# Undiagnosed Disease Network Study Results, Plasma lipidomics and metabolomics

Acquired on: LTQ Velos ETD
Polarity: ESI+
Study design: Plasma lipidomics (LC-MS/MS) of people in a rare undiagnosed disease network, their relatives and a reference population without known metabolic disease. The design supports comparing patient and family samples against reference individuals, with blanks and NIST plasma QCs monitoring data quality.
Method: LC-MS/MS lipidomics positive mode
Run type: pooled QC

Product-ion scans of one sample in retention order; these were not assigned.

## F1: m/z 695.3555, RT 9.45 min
{637.405:100,676.561:39,610.263:34,575.586:33,635.140:30,183.826:28,471.371:23,620.711:22,227.079:21,677.285:20,613.372:19,327.094:14,636.440:14,552.300:13,185.017:13,457.190:13,574.061:11,559.292:11,405.239:10,651.508:8,439.191:8,481.347:8,321.237:8,555.894:7,678.295:6,447.144:6,597.411:6,586.485:6,657.258:6,648.246:5,659.078:5,435.887:5,650.403:5,413.348:5,621.621:5,257.091:4}

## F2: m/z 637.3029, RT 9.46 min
{581.177:100,393.028:55,336.944:17,525.100:16,469.099:14,413.075:8,449.061:5,363.145:4}

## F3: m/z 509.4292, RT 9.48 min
{356.243:100,154.006:30,478.347:27,491.351:20,435.092:10,451.191:8,357.319:6,240.101:4}

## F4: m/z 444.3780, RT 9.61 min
{341.061:100,427.347:61,426.366:43,374.290:29,257.325:19,384.182:16,285.174:13,429.106:12,412.343:11,358.982:11,351.097:11,399.279:10,313.303:10,141.152:9,341.994:9,198.110:8,368.365:8,202.111:8,416.426:8,363.125:8,333.304:7,409.883:7,224.978:7,286.251:6,428.063:6,348.949:6,359.677:5,384.940:5,411.351:5,244.102:4,357.005:4,345.369:4}

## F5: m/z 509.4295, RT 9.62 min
{356.385:100,154.088:30,478.398:29,491.440:7,240.203:6,180.991:5,449.266:4,435.220:4}

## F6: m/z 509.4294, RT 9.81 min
{356.207:100,154.033:27,478.315:26,240.062:5,491.427:4}

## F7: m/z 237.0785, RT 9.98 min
{104.081:100,219.231:94,167.139:28,177.180:25,180.029:22,218.053:15,201.169:15,171.855:12,171.137:11,140.098:11,138.001:11,179.025:9,207.179:7,121.106:7,220.168:6,97.107:6,119.124:5,137.064:5,157.118:5,163.136:4}

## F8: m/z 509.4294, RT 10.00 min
{356.235:100,154.018:34,478.318:24,449.167:9,491.425:8,357.414:7,167.950:5}

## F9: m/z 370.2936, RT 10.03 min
{123.009:100,154.137:34,199.091:22,311.241:12,217.147:11,98.081:10,339.230:9,81.088:9}

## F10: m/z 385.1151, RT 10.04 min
{163.060:100,281.050:27,181.071:11,299.061:11,149.044:9,237.079:5}

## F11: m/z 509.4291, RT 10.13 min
{356.211:100,478.303:35,154.029:32,491.421:8,449.153:8,122.979:5}

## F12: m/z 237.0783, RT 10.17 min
{219.171:100,104.109:86,105.071:41,195.056:25,180.201:23,138.156:21,205.190:20,122.069:19,137.147:16,181.216:14,153.188:13,135.998:13,201.232:12,178.105:12,119.113:12,140.076:9,218.048:8,97.112:6,149.134:5,195.991:5,161.104:5,193.235:4,121.069:4}
